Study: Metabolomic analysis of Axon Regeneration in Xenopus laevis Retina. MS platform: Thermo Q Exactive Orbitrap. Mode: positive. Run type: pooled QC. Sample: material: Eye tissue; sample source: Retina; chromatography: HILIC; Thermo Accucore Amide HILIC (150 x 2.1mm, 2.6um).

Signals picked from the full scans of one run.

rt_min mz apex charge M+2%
1.63 500.3052 1.1e5 - -
1.63 786.4739 1.1e5 1 -
1.63 456.2788 1.0e5 - -
1.63 368.4239 1.0e5 - -
1.63 69.0453 9.8e4 - -
1.63 341.2272 9.8e4 - -
1.63 308.2421 9.7e4 - -
1.63 604.3518 9.6e4 - -
1.63 366.2910 9.5e4 - -
1.63 752.5134 9.5e4 - -
1.63 114.1277 9.4e4 - -
1.63 299.3048 9.1e4 - -
1.63 410.3462 9.1e4 - -
1.63 424.3618 8.7e4 - -
1.63 468.4395 8.6e4 - -
1.63 592.3882 8.5e4 - -
1.63 380.3359 8.3e4 - -
1.63 449.3473 8.2e4 - -
1.63 386.2373 8.1e4 - -
1.63 296.2423 8.0e4 - -
1.63 495.0888 7.9e4 - -
1.63 600.4661 7.9e4 - -
1.63 358.2423 7.8e4 - -
1.63 543.2470 7.8e4 - -
1.63 449.2858 7.7e4 - -
1.63 387.0859 7.7e4 - -
1.63 396.3307 7.4e4 - -
1.63 121.0162 7.4e4 - -
1.63 202.1795 7.4e4 - -
1.63 97.0763 7.3e4 - -
1.63 402.2685 7.2e4 - -
1.63 374.3404 7.2e4 - -
1.63 480.2884 7.1e4 - -
1.63 472.3618 7.1e4 - -
1.72 316.2108 4.5e5 - -
1.77 409.1823 9.7e5 1 6
1.77 113.1074 9.5e5 1 -
1.77 195.1222 8.6e5 1 -
1.77 240.1798 8.3e5 1 -
1.77 453.2083 7.0e5 1 7
1.77 88.1125 6.8e5 - -
1.77 437.2344 6.8e5 - -
1.77 300.3252 6.5e5 1 -
1.77 180.0585 6.1e5 1 -
1.77 564.3572 5.9e5 - -
1.77 263.0881 5.8e5 - -
1.77 133.0758 5.4e5 - -
1.77 239.1482 5.4e5 1 -
1.77 321.1301 5.3e5 1 9
1.77 277.1041 5.1e5 1 -
1.77 324.1501 4.7e5 1 -
1.77 497.2344 4.5e5 1 -
1.77 167.1539 4.5e5 1 -
1.77 318.2913 4.4e5 1 30
1.77 233.2006 4.3e5 1 -
1.77 282.3148 4.1e5 1 29
1.77 602.3728 4.0e5 1 4
1.77 198.0972 3.8e5 - -
1.77 488.3566 3.2e5 - -
1.77 352.1813 3.0e5 1 -
1.77 118.0862 2.8e5 - -
1.77 233.0780 2.8e5 - -
1.77 393.1873 2.7e5 1 -
1.77 173.0781 2.7e5 - -
1.77 346.3094 2.6e5 1 -
1.77 203.1750 2.6e5 - -
1.77 541.2605 2.4e5 1 -
1.77 100.1123 2.4e5 - -
1.77 377.2134 2.4e5 1 -
1.77 118.1226 2.4e5 - -
1.77 330.2264 2.3e5 1 -
1.77 460.2677 2.3e5 - -
1.77 228.2680 2.2e5 1 -
1.77 277.1132 2.2e5 1 -
1.77 318.2782 2.1e5 1 -
1.77 273.1664 2.1e5 - -
1.77 220.0897 2.1e5 - -
1.77 421.3160 2.0e5 1 -
1.77 329.2352 2.0e5 - -
1.77 333.1873 2.0e5 - -
1.77 483.1640 2.0e5 1 -
1.77 141.1383 1.9e5 - -
1.77 283.1742 1.9e5 - -
1.77 393.2847 1.8e5 1 -
1.77 525.2866 1.8e5 1 -
1.77 421.2396 1.8e5 1 -
1.77 268.2110 1.7e5 - -
1.77 326.3771 1.7e5 - -
1.77 132.1017 1.6e5 - -
1.77 337.1453 1.6e5 1 -
1.77 481.2397 1.6e5 - -
1.77 478.2916 1.5e5 - -
1.77 69.0453 1.5e5 - -
1.77 155.1441 1.4e5 - -
1.77 313.3202 1.4e5 - -
1.77 296.2939 1.4e5 - -
1.77 314.3043 1.3e5 1 -
1.77 208.1174 1.3e5 - -
1.77 270.2784 1.3e5 - -
1.77 440.4085 1.3e5 - -
1.77 553.3118 1.2e5 1 -
1.77 342.3358 1.2e5 - -
1.77 493.3121 1.2e5 - -
1.77 432.2369 1.2e5 1 -
1.77 242.2835 1.2e5 - -
1.77 116.1070 1.2e5 - -
1.77 512.4142 1.1e5 1 -
1.77 119.1179 1.1e5 - -
1.77 348.3251 1.1e5 - -
1.77 449.2860 1.1e5 - -
1.77 312.2887 1.1e5 - -
1.77 123.0552 1.1e5 - -
1.77 132.0030 1.1e5 - -
1.77 144.9818 1.1e5 - -
1.77 153.1383 1.0e5 - -
1.77 371.0912 1.0e5 - -
1.77 285.2892 9.9e4 - -
1.77 251.1845 9.8e4 - -
1.77 139.0499 9.6e4 - -
1.77 308.2422 9.5e4 - -
1.77 327.2000 9.2e4 - -
1.77 429.3714 9.0e4 1 -
1.77 604.3520 8.9e4 1 -
1.77 271.2736 8.7e4 - -
1.77 173.1069 8.5e4 - -
1.77 160.1328 8.4e4 - -
1.77 342.1009 8.3e4 - -
1.77 424.3620 8.2e4 - -
1.77 368.4239 8.1e4 - -
1.77 179.0633 8.1e4 - -
1.77 358.2425 7.7e4 - -
1.77 296.2424 7.6e4 - -
1.77 299.3050 7.5e4 - -
1.77 462.2407 7.5e4 - -
1.77 434.2656 7.5e4 - -
1.77 258.2783 7.5e4 - -
1.77 600.4664 7.4e4 - -
1.77 544.3310 7.2e4 - -
1.79 79.9902 8.1e5 - -
1.79 95.0607 3.2e5 - -
1.79 437.2136 2.6e5 1 -
1.79 81.0452 1.6e5 - -
1.79 597.3381 1.5e5 1 -
1.79 577.4122 1.4e5 1 -
1.79 123.0790 1.4e5 - -
1.79 631.2992 1.4e5 1 -
1.79 87.0920 1.3e5 - -
1.79 587.2732 1.3e5 - -
1.79 537.3383 1.2e5 - -
1.79 527.2730 1.2e5 1 -
1.79 641.3644 1.1e5 1 -
1.79 468.3881 1.0e5 - -
1.79 585.2866 9.9e4 - -
1.79 543.2472 9.5e4 - -
1.79 685.3906 9.5e4 1 -
1.79 675.3253 9.5e4 1 -
1.79 366.2911 9.4e4 - -
1.79 524.3148 8.7e4 - -
1.79 581.3642 8.4e4 - -
1.79 523.3211 8.2e4 - -
1.79 414.3354 7.8e4 - -
1.79 571.2992 7.7e4 - -
1.79 440.3568 7.6e4 - -
1.79 338.2597 7.5e4 - -
1.79 509.2855 7.3e4 - -
1.79 483.2468 7.1e4 - -
1.79 525.2659 7.1e4 - -
2.02 146.1170 5.8e5 - -
2.03 240.1800 9.8e5 1 -
2.03 133.0759 9.7e5 1 -
2.03 167.1540 9.5e5 1 11
2.03 125.1073 9.3e5 1 -
2.03 105.1106 9.0e5 - -
2.03 365.1564 8.9e5 1 6
2.03 198.0974 8.9e5 - -
2.03 282.3150 8.1e5 1 15
2.03 263.0882 8.0e5 1 5
2.03 277.1043 7.8e5 - -
2.03 409.1824 7.7e5 1 -
2.03 318.2914 7.4e5 1 29
2.03 321.1303 7.1e5 1 -
2.03 233.2007 7.1e5 1 -
2.03 393.2083 7.0e5 - -
2.03 173.0782 6.7e5 - -
2.03 352.1816 6.5e5 1 -
2.03 239.1484 6.4e5 - -
2.03 118.1227 6.3e5 - -
2.03 273.1667 6.3e5 - -
2.03 324.1503 6.0e5 1 -
2.03 132.1018 6.0e5 - -
2.03 88.1125 5.9e5 - -
2.03 100.1124 5.9e5 - -
2.03 233.0782 5.5e5 - -
2.03 453.2085 5.3e5 1 -
2.03 141.1384 5.2e5 - -
2.03 203.1751 5.0e5 - -
2.03 79.9902 5.0e5 - -
2.03 155.1443 4.9e5 - -
2.03 346.3095 4.6e5 1 -
2.03 228.2682 4.3e5 1 -
